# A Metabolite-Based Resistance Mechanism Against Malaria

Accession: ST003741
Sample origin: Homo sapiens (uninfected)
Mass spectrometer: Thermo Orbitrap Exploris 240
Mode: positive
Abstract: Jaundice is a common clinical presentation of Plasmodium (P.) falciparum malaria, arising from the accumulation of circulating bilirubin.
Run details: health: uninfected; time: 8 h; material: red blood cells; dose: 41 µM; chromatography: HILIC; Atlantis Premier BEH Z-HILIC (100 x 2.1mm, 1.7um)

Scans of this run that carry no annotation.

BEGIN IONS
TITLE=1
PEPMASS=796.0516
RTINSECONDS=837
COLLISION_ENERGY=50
84.081 824
86.096 541
110.071 999
129.102 464
168.134 371
258.741 332
602.600 374
END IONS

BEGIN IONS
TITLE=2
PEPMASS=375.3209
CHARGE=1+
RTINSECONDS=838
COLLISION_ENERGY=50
66.654 825
112.731 964
116.288 972
152.606 999
END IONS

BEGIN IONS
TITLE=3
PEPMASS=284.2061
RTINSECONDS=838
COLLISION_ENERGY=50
97.002 980
97.607 941
100.972 955
110.663 999
END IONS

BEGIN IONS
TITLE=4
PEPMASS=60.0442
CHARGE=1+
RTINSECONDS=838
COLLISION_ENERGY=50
42.034 15
43.018 362
60.044 999
END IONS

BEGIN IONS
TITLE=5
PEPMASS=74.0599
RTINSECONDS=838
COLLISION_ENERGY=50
46.065 999
74.060 46
END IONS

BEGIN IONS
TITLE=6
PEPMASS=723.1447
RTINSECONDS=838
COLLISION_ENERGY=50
84.081 666
86.097 384
110.072 999
493.732 293
END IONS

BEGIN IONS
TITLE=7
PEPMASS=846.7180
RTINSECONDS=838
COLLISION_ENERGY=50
936.515 730
5184.511 999
END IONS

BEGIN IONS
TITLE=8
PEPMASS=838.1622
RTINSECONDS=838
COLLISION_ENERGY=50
161.897 868
346.021 881
355.239 897
382.415 821
796.226 999
END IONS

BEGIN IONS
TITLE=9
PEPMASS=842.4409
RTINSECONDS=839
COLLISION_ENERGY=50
430.749 999
503.705 905
608.321 876
END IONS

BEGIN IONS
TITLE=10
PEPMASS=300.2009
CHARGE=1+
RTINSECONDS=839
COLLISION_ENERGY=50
91.929 927
93.879 893
170.962 828
226.088 778
258.207 842
274.050 999
275.741 885
END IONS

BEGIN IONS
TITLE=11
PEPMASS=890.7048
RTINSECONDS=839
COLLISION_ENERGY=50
405.226 249
412.222 271
427.739 281
441.195 254
467.186 283
524.248 312
553.311 610
554.297 396
584.310 261
654.359 999
667.348 304
701.399 309
749.435 388
767.448 824
768.440 458
772.431 571
772.922 475
791.399 330
813.414 378
820.491 393
866.506 518
END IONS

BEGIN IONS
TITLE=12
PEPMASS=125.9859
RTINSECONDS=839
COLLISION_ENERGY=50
46.980 338
55.023 318
84.960 643
108.045 999
END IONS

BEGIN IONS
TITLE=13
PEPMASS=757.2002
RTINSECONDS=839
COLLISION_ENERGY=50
434.238 999
450.187 827
525.183 812
END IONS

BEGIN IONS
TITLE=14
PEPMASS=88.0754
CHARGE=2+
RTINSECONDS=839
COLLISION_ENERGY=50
43.018 246
70.065 506
71.049 83
71.202 91
88.075 999
89.904 69
111.546 79
END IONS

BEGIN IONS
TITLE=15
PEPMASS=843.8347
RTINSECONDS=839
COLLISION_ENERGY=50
488.957 956
651.619 900
685.207 999
END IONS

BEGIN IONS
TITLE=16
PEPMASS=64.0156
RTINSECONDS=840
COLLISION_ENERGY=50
52.492 999
55.856 997
57.865 954
59.855 969
61.206 997
END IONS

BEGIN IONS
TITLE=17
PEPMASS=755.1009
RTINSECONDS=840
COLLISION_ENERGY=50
86.034 823
95.964 830
111.150 867
122.019 817
124.143 832
140.880 972
145.828 865
161.161 876
165.103 841
166.996 883
167.013 805
167.151 989
274.188 872
293.717 856
335.058 879
353.109 883
358.135 794
374.025 812
390.915 944
416.727 830
429.310 879
452.330 934
453.907 880
515.729 830
515.845 815
520.359 860
533.553 847
539.406 923
592.126 829
612.925 806
619.492 815
644.359 828
700.146 999
724.685 947
729.492 831
732.874 963
END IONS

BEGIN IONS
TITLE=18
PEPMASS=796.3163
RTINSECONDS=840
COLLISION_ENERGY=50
409.579 773
417.364 921
428.060 869
472.809 824
500.828 786
504.377 955
525.271 832
537.092 999
537.458 968
548.250 773
595.875 839
617.108 867
640.269 737
675.244 902
700.244 853
END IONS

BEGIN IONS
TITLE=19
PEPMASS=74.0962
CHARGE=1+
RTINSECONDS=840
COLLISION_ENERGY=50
46.065 111
74.096 999
END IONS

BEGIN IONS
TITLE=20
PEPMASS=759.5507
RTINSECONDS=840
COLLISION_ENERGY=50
413.386 874
436.628 999
END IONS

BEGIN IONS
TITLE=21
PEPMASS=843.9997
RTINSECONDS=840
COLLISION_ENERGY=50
729.941 947
767.447 999
END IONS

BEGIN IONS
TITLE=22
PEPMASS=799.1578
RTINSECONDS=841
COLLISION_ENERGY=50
461.780 758
655.393 999
795.440 686
END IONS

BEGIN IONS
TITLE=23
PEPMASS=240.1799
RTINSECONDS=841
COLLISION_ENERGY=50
52.732 709
90.397 822
135.570 841
206.992 903
212.154 999
END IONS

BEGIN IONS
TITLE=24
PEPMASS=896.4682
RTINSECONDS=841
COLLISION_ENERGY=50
885.864 999
END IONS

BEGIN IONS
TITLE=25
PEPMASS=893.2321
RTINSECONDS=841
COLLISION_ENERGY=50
477.927 853
792.141 999
END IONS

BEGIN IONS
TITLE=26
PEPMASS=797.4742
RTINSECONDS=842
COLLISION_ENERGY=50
500.249 451
553.308 610
636.854 495
654.360 660
693.391 540
760.403 500
767.445 999
END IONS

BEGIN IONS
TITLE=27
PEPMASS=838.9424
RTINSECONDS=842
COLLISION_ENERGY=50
110.071 999
137.964 316
227.080 295
234.234 327
371.296 360
418.352 354
END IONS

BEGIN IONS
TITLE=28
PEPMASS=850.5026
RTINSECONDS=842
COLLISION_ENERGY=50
110.071 999
120.081 281
129.103 264
192.076 92
406.395 88
583.156 93
END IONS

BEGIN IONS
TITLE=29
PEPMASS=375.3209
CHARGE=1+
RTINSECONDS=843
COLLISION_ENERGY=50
79.978 769
88.579 715
195.901 661
228.431 999
321.969 903
END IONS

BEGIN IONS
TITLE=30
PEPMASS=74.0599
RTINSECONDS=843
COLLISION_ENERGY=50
46.065 999
74.060 59
END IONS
